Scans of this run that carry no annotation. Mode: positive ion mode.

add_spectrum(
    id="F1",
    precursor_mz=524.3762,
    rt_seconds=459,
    peaks=[(184.074, 999), (524.375, 288), (104.108, 219), (185.078, 72), (506.366, 72), (125.001, 47), (341.310, 42), (258.112, 36), (86.097, 32), (507.371, 23)]
)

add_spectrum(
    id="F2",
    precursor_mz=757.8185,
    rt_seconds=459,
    peaks=[(283.266, 999), (133.086, 409), (89.061, 180), (284.269, 157), (177.114, 126), (525.294, 68), (437.241, 66), (393.213, 65), (349.183, 54), (305.159, 54), (269.248, 51), (481.267, 51), (255.234, 48), (283.178, 47), (239.151, 42), (175.098, 41), (327.210, 41), (87.045, 39), (755.434, 36), (131.072, 34), (134.089, 33), (261.134, 29), (587.422, 28), (184.073, 25), (756.088, 25), (371.235, 24), (754.959, 24), (111.045, 24)]
)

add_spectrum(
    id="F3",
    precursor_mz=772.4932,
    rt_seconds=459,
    peaks=[(283.265, 999), (133.088, 295), (284.270, 200), (177.112, 156), (89.062, 138), (184.074, 61), (525.291, 54), (437.237, 51), (305.163, 51), (393.214, 44), (239.150, 43), (481.268, 40), (283.178, 40), (327.202, 40), (349.185, 39), (221.141, 36), (750.115, 35), (569.320, 34), (134.089, 33), (239.239, 33), (371.233, 33), (769.457, 32), (155.072, 31), (87.047, 30), (281.250, 30), (415.256, 27), (768.969, 25), (175.096, 25)]
)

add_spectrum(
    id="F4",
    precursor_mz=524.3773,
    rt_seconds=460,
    peaks=[(184.074, 999), (104.108, 203), (524.376, 199), (185.077, 58), (125.001, 45), (341.309, 40), (86.098, 33), (258.111, 33), (506.368, 30)]
)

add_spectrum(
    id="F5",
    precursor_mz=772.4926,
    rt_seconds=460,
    peaks=[(283.266, 999), (133.086, 407), (284.267, 176), (89.061, 169), (177.113, 129), (184.073, 65), (87.046, 62), (393.212, 61), (349.188, 55), (525.291, 55), (768.976, 55), (283.178, 43), (437.240, 40), (750.451, 39), (481.263, 38), (95.051, 37), (131.068, 36), (768.466, 36), (134.089, 35), (137.061, 35), (305.161, 35), (113.060, 34), (221.140, 32), (375.210, 32), (239.240, 30), (239.151, 30), (769.465, 29), (327.202, 28)]
)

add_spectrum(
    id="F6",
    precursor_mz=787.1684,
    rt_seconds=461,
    peaks=[(283.265, 999), (133.087, 324), (184.074, 210), (284.270, 201), (269.250, 176), (89.061, 155), (177.112, 117), (393.211, 66), (305.159, 57), (437.239, 53), (349.186, 48), (481.264, 47), (327.204, 47), (270.253, 46), (631.449, 46), (134.091, 45), (239.151, 40), (525.297, 37), (765.130, 37), (131.071, 34), (569.319, 34), (283.179, 33), (175.096, 28), (784.453, 28), (137.060, 28), (261.131, 27), (764.800, 25), (765.804, 25)]
)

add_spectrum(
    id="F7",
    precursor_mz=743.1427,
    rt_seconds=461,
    peaks=[(283.265, 999), (133.087, 408), (269.250, 262), (284.269, 181), (89.061, 149), (177.115, 94), (195.124, 67), (349.184, 60), (393.215, 57), (525.298, 47), (239.149, 44), (87.045, 44), (741.400, 43), (270.255, 42), (131.071, 39), (113.060, 38), (437.241, 38), (155.071, 37), (481.263, 35), (740.432, 35), (371.234, 30), (111.044, 30), (134.091, 29), (283.175, 28), (261.123, 27), (305.162, 27), (99.046, 27), (81.070, 25)]
)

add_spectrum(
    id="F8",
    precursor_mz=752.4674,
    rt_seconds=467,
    peaks=[(752.463, 999), (283.266, 362), (749.451, 80), (750.453, 76), (133.086, 68), (749.952, 60), (284.270, 58), (269.249, 46), (750.118, 43), (177.113, 41), (89.062, 40), (750.789, 35), (481.268, 34), (525.296, 29), (748.781, 29), (749.109, 27), (437.241, 25), (349.188, 24), (750.942, 21), (393.213, 20), (87.043, 20), (451.312, 19), (305.165, 18), (155.073, 18), (234.142, 16), (261.136, 14), (285.275, 13), (311.301, 13)]
)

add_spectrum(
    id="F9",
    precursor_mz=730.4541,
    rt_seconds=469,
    peaks=[(730.451, 999), (283.267, 366), (375.256, 273), (133.088, 117), (284.270, 92), (376.261, 67), (727.946, 66), (727.441, 60), (89.061, 53), (728.437, 43), (177.114, 33), (269.250, 31), (437.238, 25), (393.214, 25), (569.321, 21), (481.269, 20), (728.940, 20), (349.189, 18), (525.298, 17), (377.265, 16), (285.272, 14), (597.303, 14), (199.098, 14), (221.140, 13), (305.162, 13), (243.126, 12), (728.095, 12), (134.091, 11)]
)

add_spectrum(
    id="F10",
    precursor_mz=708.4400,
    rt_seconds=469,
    peaks=[(708.438, 999), (283.266, 433), (705.427, 96), (284.270, 87), (133.088, 71), (705.929, 60), (89.062, 46), (269.254, 31), (706.432, 30), (437.241, 26), (177.113, 24), (706.918, 21), (393.217, 19), (305.159, 18), (481.272, 16), (349.191, 16), (706.766, 14), (287.154, 14), (221.137, 14), (679.410, 13), (569.323, 13), (463.257, 13), (525.300, 13), (155.070, 12), (261.134, 11), (611.333, 11), (217.106, 11), (317.183, 11)]
)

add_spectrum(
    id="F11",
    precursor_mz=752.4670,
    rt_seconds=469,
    peaks=[(752.465, 999), (283.267, 349), (133.087, 78), (749.458, 77), (750.454, 68), (284.270, 60), (749.960, 53), (177.113, 52), (269.249, 45), (481.269, 42), (750.950, 33), (89.062, 27), (437.243, 27), (393.214, 25), (525.296, 23), (349.187, 21), (723.448, 21), (750.116, 20), (619.318, 20), (311.297, 19), (748.777, 17), (569.315, 15), (131.070, 14), (331.182, 14), (419.231, 13), (613.342, 13), (708.437, 13), (305.157, 13)]
)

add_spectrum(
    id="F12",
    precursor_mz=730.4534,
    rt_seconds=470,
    peaks=[(730.452, 999), (283.267, 380), (133.087, 89), (284.270, 87), (727.439, 57), (727.943, 54), (728.436, 53), (375.259, 52), (89.062, 49), (177.113, 33), (437.240, 25), (269.254, 25), (525.297, 24), (727.766, 22), (87.046, 22), (481.269, 21), (701.934, 18), (113.062, 16), (393.221, 16), (297.283, 15), (569.320, 15), (305.160, 15), (613.348, 13), (728.103, 12), (376.254, 12), (728.944, 11), (686.417, 11), (701.426, 11)]
)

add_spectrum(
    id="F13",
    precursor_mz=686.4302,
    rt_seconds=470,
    peaks=[(686.424, 999), (283.267, 490), (683.414, 112), (133.087, 91), (284.271, 71), (683.916, 42), (269.250, 42), (684.076, 38), (89.062, 36), (177.114, 33), (684.416, 29), (525.299, 24), (683.749, 23), (393.213, 22), (481.272, 21), (437.241, 20), (569.321, 18), (137.061, 16), (657.397, 16), (613.347, 16), (111.045, 15), (305.163, 15), (87.045, 15), (243.127, 12), (261.135, 12), (570.330, 12), (349.187, 12), (155.066, 12)]
)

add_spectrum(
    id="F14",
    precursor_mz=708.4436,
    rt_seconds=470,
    peaks=[(708.438, 999), (283.267, 364), (284.271, 83), (705.429, 81), (133.088, 73), (705.929, 57), (706.430, 39), (269.252, 34), (89.061, 31), (393.216, 26), (481.270, 24), (349.188, 23), (437.240, 23), (311.300, 19), (569.321, 18), (706.927, 17), (177.113, 16), (155.072, 15), (679.421, 14), (685.413, 14), (305.156, 13), (525.304, 13), (87.047, 12), (706.769, 12), (243.125, 12), (287.154, 11), (463.262, 11), (217.109, 10)]
)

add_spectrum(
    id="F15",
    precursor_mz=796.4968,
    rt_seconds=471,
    peaks=[(796.492, 999), (283.267, 329), (133.087, 77), (284.270, 75), (793.984, 65), (793.481, 59), (794.486, 45), (177.115, 44), (89.062, 37), (481.271, 27), (525.296, 26), (393.216, 23), (437.241, 23), (569.319, 18), (794.983, 18), (349.190, 18), (155.071, 13), (269.247, 13), (305.164, 12), (175.099, 12), (375.207, 11), (613.349, 11), (283.181, 10), (178.117, 9), (752.456, 9), (137.061, 9), (767.473, 9), (134.091, 8)]
)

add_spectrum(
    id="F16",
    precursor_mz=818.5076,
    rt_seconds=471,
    peaks=[(818.505, 999), (283.267, 311), (133.087, 103), (284.271, 67), (815.997, 64), (815.500, 56), (89.061, 47), (816.497, 46), (481.269, 37), (525.297, 37), (177.114, 34), (437.241, 30), (393.217, 26), (816.996, 25), (569.321, 18), (613.346, 17), (287.152, 16), (331.177, 15), (305.163, 15), (349.190, 14), (311.300, 13), (482.277, 13), (131.073, 13), (184.075, 13), (283.180, 13), (137.061, 12), (774.979, 12), (199.100, 12)]
)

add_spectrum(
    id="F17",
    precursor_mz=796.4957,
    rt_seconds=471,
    peaks=[(796.493, 999), (283.267, 302), (133.088, 94), (284.271, 70), (793.987, 68), (793.484, 65), (794.485, 38), (89.061, 36), (177.115, 32), (481.270, 27), (437.242, 25), (525.298, 23), (569.323, 22), (794.981, 20), (663.346, 14), (393.215, 13), (311.297, 13), (613.352, 13), (131.071, 12), (349.188, 12), (285.274, 11), (221.142, 10), (305.162, 10), (261.135, 9), (137.063, 8), (767.472, 8), (526.302, 8), (419.233, 8)]
)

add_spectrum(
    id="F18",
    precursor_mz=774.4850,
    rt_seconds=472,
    peaks=[(774.480, 999), (283.268, 357), (133.088, 87), (284.271, 77), (771.471, 77), (771.972, 68), (772.474, 37), (89.062, 37), (481.268, 32), (177.115, 28), (437.245, 24), (184.076, 23), (393.218, 19), (525.295, 18), (772.969, 17), (569.324, 15), (613.350, 13), (155.071, 12), (87.045, 12), (349.189, 11), (311.299, 10), (199.098, 10), (305.162, 10), (221.144, 10), (331.176, 10), (297.284, 10), (175.099, 9), (134.090, 9)]
)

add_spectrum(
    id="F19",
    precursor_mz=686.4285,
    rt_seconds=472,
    peaks=[(686.425, 999), (283.268, 489), (284.272, 117), (683.417, 116), (133.088, 94), (89.062, 54), (177.114, 52), (683.920, 52), (481.270, 48), (684.415, 37), (684.077, 35), (684.910, 34), (613.352, 33), (683.743, 31), (255.236, 31), (525.295, 30), (155.074, 29), (393.214, 28), (437.240, 25), (569.324, 25), (657.383, 22), (87.045, 21), (137.061, 17), (261.138, 17), (349.192, 16), (285.273, 15), (311.298, 15), (375.214, 14)]
)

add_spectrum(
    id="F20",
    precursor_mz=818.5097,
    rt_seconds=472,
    peaks=[(818.507, 999), (283.267, 386), (133.088, 87), (816.000, 73), (815.498, 69), (816.496, 58), (284.271, 58), (177.114, 50), (89.061, 39), (481.270, 36), (525.297, 29), (155.072, 23), (437.242, 21), (817.000, 20), (311.302, 19), (569.325, 19), (393.217, 17), (349.192, 15), (375.205, 13), (144.079, 13), (175.098, 13), (297.283, 12), (482.272, 12), (613.356, 12), (305.163, 12), (87.047, 11), (331.178, 11), (243.125, 11)]
)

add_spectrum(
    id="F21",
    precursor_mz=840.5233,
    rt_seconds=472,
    peaks=[(840.519, 999), (283.267, 428), (133.088, 114), (284.271, 82), (838.014, 75), (837.512, 66), (177.114, 54), (838.514, 43), (89.063, 39), (481.271, 32), (525.295, 29), (393.214, 23), (569.326, 22), (437.242, 21), (839.013, 19), (349.189, 18), (243.126, 15), (331.178, 15), (131.072, 13), (613.354, 13), (311.300, 13), (87.045, 13), (327.205, 12), (305.164, 11), (285.275, 11), (221.143, 11), (175.101, 10), (134.090, 10)]
)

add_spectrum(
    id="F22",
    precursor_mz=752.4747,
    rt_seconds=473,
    peaks=[(752.467, 999), (283.268, 421), (749.458, 98), (133.087, 88), (284.270, 87), (749.962, 81), (750.461, 48), (89.062, 40), (177.114, 34), (750.966, 25), (481.271, 19), (525.295, 18), (393.216, 17), (305.162, 16), (437.246, 16), (111.046, 14), (155.071, 12), (87.047, 12), (199.099, 11), (349.189, 10), (311.300, 10), (137.063, 10), (569.323, 10), (331.178, 9)]
)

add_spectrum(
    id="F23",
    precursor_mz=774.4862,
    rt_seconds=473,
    peaks=[(774.479, 999), (283.268, 423), (133.087, 109), (771.470, 96), (284.271, 84), (771.971, 79), (89.062, 57), (177.114, 52), (772.473, 42), (481.271, 32), (569.324, 24), (772.976, 23), (525.297, 23), (155.071, 16), (184.076, 15), (419.232, 14), (437.241, 14), (131.072, 12), (134.092, 12), (349.190, 12), (137.062, 12), (111.044, 12), (199.098, 11), (331.179, 11), (375.205, 11), (87.047, 11), (261.133, 11), (305.163, 10)]
)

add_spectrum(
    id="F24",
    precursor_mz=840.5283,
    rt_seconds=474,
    peaks=[(840.520, 999), (283.267, 448), (133.088, 119), (284.271, 87), (838.012, 78), (837.511, 73), (177.115, 50), (838.513, 48), (89.062, 41), (525.298, 33), (481.270, 32), (437.245, 26), (839.013, 22), (569.323, 21), (393.215, 18), (349.190, 15), (285.273, 14), (613.354, 13), (311.300, 12), (287.153, 11), (419.236, 10), (305.162, 10), (155.072, 10), (87.047, 9), (221.142, 9)]
)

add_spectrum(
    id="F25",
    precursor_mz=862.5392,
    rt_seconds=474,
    peaks=[(862.534, 999), (283.267, 390), (133.088, 103), (284.271, 85), (860.024, 79), (859.526, 73), (177.114, 45), (89.061, 44), (860.529, 39), (525.297, 37), (481.270, 26), (569.324, 25), (437.244, 22), (861.019, 20), (393.217, 18), (349.189, 14), (613.352, 11), (175.099, 11), (221.142, 11), (657.378, 11), (285.275, 11), (375.203, 11), (327.207, 10), (137.061, 10), (155.073, 10), (331.183, 10), (796.496, 10), (311.301, 10)]
)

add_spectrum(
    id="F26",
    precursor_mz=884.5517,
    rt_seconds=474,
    peaks=[(884.548, 999), (283.268, 457), (133.088, 127), (284.271, 101), (882.042, 74), (177.114, 64), (881.538, 60), (882.541, 56), (89.061, 47), (525.299, 31), (883.046, 29), (481.272, 29), (437.245, 29), (569.322, 27), (613.349, 21), (393.217, 18), (419.238, 18), (131.071, 16), (349.189, 14), (221.141, 13), (255.237, 13), (283.177, 13), (285.273, 13), (311.299, 12), (543.397, 12), (463.262, 11), (155.072, 11), (331.180, 11)]
)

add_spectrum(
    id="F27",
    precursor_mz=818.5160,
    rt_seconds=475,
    peaks=[(818.508, 999), (283.268, 486), (133.088, 118), (284.272, 111), (816.000, 94), (815.499, 90), (89.062, 57), (177.115, 50), (816.503, 47), (525.298, 31), (817.004, 25), (481.270, 24), (437.243, 24), (569.324, 19), (243.126, 16), (285.276, 15), (393.219, 15), (349.192, 15), (155.072, 13), (331.181, 13), (613.353, 12), (221.142, 11), (287.151, 11), (375.211, 11), (371.231, 11), (175.099, 10), (134.092, 10), (131.072, 10)]
)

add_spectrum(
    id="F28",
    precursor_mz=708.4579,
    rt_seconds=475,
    peaks=[(283.268, 999), (705.434, 227), (284.271, 192), (705.934, 178), (133.087, 172), (89.061, 100), (177.116, 82), (706.440, 71), (155.072, 39), (706.935, 38), (243.126, 32), (437.245, 31), (481.272, 31), (199.099, 26), (331.179, 24), (134.092, 24), (87.046, 24), (137.062, 23), (285.277, 22), (283.179, 22), (393.218, 22), (349.187, 21)]
)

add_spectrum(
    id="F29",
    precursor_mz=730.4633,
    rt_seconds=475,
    peaks=[(730.454, 999), (283.268, 719), (284.272, 173), (727.446, 152), (133.088, 146), (727.950, 123), (89.062, 62), (728.448, 62), (177.115, 55), (728.948, 26), (375.206, 26), (437.244, 22), (199.099, 22), (481.267, 20), (285.273, 19), (87.047, 18), (287.152, 17), (525.300, 17), (155.072, 16), (393.216, 16), (243.130, 16), (134.092, 15), (331.178, 15)]
)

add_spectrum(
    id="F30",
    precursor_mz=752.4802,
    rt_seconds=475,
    peaks=[(283.268, 999), (133.088, 241), (284.271, 220), (749.458, 167), (89.062, 127), (749.960, 113), (177.116, 100), (750.461, 73), (155.073, 35), (481.274, 35), (243.126, 33), (134.091, 29), (525.299, 29), (87.045, 28), (285.274, 27), (111.046, 27), (287.152, 27), (331.181, 25), (437.244, 23), (283.180, 22), (750.964, 22), (137.062, 21), (375.211, 21)]
)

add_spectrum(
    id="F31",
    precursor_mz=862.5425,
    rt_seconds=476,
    peaks=[(862.535, 999), (283.268, 539), (133.088, 112), (284.272, 111), (860.030, 104), (859.525, 88), (177.115, 66), (860.529, 57), (89.062, 55), (525.297, 32), (481.271, 30), (861.031, 29), (437.246, 20), (569.325, 19), (331.180, 16), (175.100, 15), (305.163, 15), (613.350, 14), (87.046, 14), (285.273, 14), (393.216, 13), (155.073, 13), (349.192, 13), (463.264, 13), (221.141, 12), (131.072, 12), (375.209, 11), (287.155, 11)]
)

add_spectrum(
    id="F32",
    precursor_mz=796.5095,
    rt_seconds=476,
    peaks=[(283.269, 999), (133.088, 227), (284.272, 212), (793.990, 166), (793.489, 158), (89.062, 105), (177.115, 89), (794.489, 80), (794.994, 41), (525.298, 35), (437.246, 30), (155.072, 29), (481.270, 27), (285.275, 25), (569.329, 22), (331.182, 22), (287.155, 22), (111.046, 21), (311.301, 21), (131.074, 21), (87.046, 20), (393.217, 20)]
)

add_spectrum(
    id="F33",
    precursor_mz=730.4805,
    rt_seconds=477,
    peaks=[(283.269, 999), (284.272, 227), (133.088, 206), (727.447, 120), (727.946, 110), (177.115, 89), (89.062, 87), (728.450, 59), (155.071, 31), (239.241, 30), (243.128, 27), (287.153, 27), (331.181, 26), (87.046, 25), (137.063, 25), (728.952, 22), (111.047, 21), (285.275, 20)]
)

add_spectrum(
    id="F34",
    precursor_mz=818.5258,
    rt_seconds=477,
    peaks=[(283.269, 999), (133.088, 227), (284.272, 206), (816.004, 163), (815.500, 143), (177.115, 97), (816.503, 84), (89.063, 82), (817.005, 34), (525.299, 34), (481.270, 33), (437.246, 27), (287.153, 23), (283.180, 23), (419.237, 23), (155.073, 22), (331.181, 22), (243.128, 22), (221.142, 21), (569.330, 21), (305.163, 20), (375.209, 20)]
)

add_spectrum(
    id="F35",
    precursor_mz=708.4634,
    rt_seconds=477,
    peaks=[(283.269, 999), (133.088, 225), (284.272, 201), (705.432, 128), (177.116, 100), (89.062, 85), (705.937, 85), (706.435, 45), (285.275, 31), (331.182, 28), (243.127, 26), (87.047, 26), (239.241, 25), (111.046, 24), (375.209, 24), (287.156, 24), (155.072, 22)]
)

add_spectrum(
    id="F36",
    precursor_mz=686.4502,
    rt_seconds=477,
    peaks=[(283.269, 999), (284.274, 207), (133.088, 176), (683.418, 168), (683.923, 104), (684.423, 71), (89.063, 70), (177.116, 69), (155.073, 51), (243.127, 28), (684.921, 27), (375.210, 26), (137.063, 26), (419.236, 23), (481.270, 22), (285.277, 21), (199.100, 21), (331.183, 20)]
)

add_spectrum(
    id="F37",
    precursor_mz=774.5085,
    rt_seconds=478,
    peaks=[(283.269, 999), (133.089, 212), (284.273, 207), (771.475, 125), (89.062, 105), (771.977, 104), (177.115, 85), (772.477, 65), (287.154, 26), (772.980, 25), (155.073, 24), (131.072, 23), (285.275, 21), (481.272, 21), (331.181, 21)]
)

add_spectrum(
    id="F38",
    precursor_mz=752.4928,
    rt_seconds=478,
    peaks=[(283.269, 999), (284.273, 221), (133.089, 210), (749.461, 148), (749.963, 117), (89.062, 82), (177.116, 80), (750.464, 61), (131.073, 26), (155.072, 25), (331.184, 25), (287.155, 25), (285.276, 25), (375.207, 24), (750.961, 24), (243.129, 21)]
)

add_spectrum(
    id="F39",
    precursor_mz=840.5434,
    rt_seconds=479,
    peaks=[(283.269, 999), (133.089, 212), (284.273, 202), (838.018, 129), (837.515, 121), (177.115, 87), (89.062, 85), (838.519, 60), (839.019, 31), (525.297, 27), (481.270, 26), (331.182, 25), (375.209, 23), (285.276, 23), (311.301, 22), (419.237, 22), (221.143, 20)]
)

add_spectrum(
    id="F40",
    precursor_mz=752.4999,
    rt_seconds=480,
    peaks=[(283.270, 999), (284.274, 211), (133.089, 210), (749.465, 123), (749.966, 94), (89.063, 91), (177.116, 81), (750.468, 55), (155.073, 30), (287.155, 27), (87.047, 25), (375.211, 24), (331.182, 23), (750.966, 23), (243.129, 22), (285.277, 20)]
)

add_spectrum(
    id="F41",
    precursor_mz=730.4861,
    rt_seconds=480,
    peaks=[(283.270, 999), (284.273, 208), (133.089, 199), (727.451, 117), (89.063, 85), (727.953, 83), (177.116, 69), (728.451, 39), (287.155, 30), (155.073, 25), (375.210, 25), (331.184, 24), (285.276, 23), (243.128, 22), (239.243, 20), (87.047, 20)]
)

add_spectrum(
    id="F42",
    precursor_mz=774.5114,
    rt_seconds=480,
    peaks=[(283.270, 999), (284.274, 217), (133.089, 200), (771.477, 124), (771.979, 106), (89.062, 85), (177.116, 78), (772.480, 50), (331.182, 27), (375.210, 26), (155.074, 25), (285.276, 21), (137.062, 21), (287.154, 20), (772.982, 20)]
)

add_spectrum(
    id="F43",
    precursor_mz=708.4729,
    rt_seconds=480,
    peaks=[(283.270, 999), (284.274, 190), (133.089, 171), (705.438, 99), (705.938, 88), (89.063, 69), (177.116, 68), (706.439, 39), (155.073, 27), (331.184, 27), (287.155, 27), (243.129, 26), (87.047, 24), (285.277, 22), (137.062, 22)]
)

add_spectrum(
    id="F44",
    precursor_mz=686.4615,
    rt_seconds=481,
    peaks=[(283.270, 999), (284.273, 220), (133.089, 170), (683.422, 146), (683.923, 98), (89.063, 88), (177.117, 66), (684.424, 56), (287.156, 41), (285.276, 35), (111.047, 29), (243.129, 26), (331.183, 25), (155.074, 25), (375.211, 24), (87.047, 24), (137.062, 21)]
)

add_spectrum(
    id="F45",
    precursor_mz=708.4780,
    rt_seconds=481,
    peaks=[(283.271, 999), (284.274, 218), (133.090, 174), (705.441, 100), (89.063, 89), (705.940, 71), (177.117, 60), (706.444, 32), (287.157, 31), (285.277, 26), (155.074, 26), (243.129, 24), (331.184, 22)]
)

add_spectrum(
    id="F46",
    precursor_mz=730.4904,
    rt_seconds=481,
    peaks=[(283.271, 999), (284.275, 194), (133.089, 192), (727.455, 113), (727.954, 81), (89.063, 75), (177.117, 68), (728.455, 46), (155.074, 28), (331.184, 27), (375.212, 27), (287.156, 23), (87.047, 22), (243.129, 21)]
)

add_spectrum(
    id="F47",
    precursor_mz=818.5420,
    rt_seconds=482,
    peaks=[(283.271, 999), (284.275, 192), (133.089, 178), (815.507, 97), (816.010, 95), (177.116, 77), (89.063, 65), (816.512, 48), (285.278, 24), (375.212, 24), (287.157, 22), (331.185, 20)]
)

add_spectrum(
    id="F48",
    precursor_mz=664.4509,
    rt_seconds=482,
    peaks=[(283.271, 999), (284.274, 190), (133.089, 149), (661.410, 82), (89.063, 77), (661.914, 60), (177.118, 58), (662.413, 38), (155.074, 30), (243.129, 30), (287.156, 29), (331.186, 27), (111.047, 25), (285.277, 21), (137.063, 20)]
)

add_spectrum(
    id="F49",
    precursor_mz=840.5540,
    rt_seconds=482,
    peaks=[(283.271, 999), (284.275, 219), (133.090, 191), (838.024, 97), (837.522, 91), (177.117, 82), (89.063, 72), (838.524, 51), (255.239, 38), (419.239, 27), (285.276, 25), (375.212, 24), (311.304, 24), (839.029, 21), (155.074, 21), (331.185, 21)]
)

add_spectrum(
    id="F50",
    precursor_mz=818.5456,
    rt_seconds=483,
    peaks=[(283.273, 999), (284.276, 196), (133.090, 170), (816.015, 90), (815.512, 90), (177.118, 77), (89.063, 71), (816.514, 51), (285.278, 28), (817.015, 24), (155.075, 21), (375.215, 20), (331.184, 20)]
)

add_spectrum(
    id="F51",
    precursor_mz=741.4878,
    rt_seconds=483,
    peaks=[(283.273, 999), (284.276, 210), (133.090, 81), (481.277, 64), (437.251, 63), (525.308, 47), (393.224, 43), (261.138, 38), (305.167, 36), (89.064, 35), (177.118, 32), (349.195, 29), (285.280, 22), (239.244, 20)]
)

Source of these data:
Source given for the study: food metagenome
Acquired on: maXis
Method: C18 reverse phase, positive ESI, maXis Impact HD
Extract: ethanol-water
Material: food
Title: GFOP - Food - Plate1-26;28
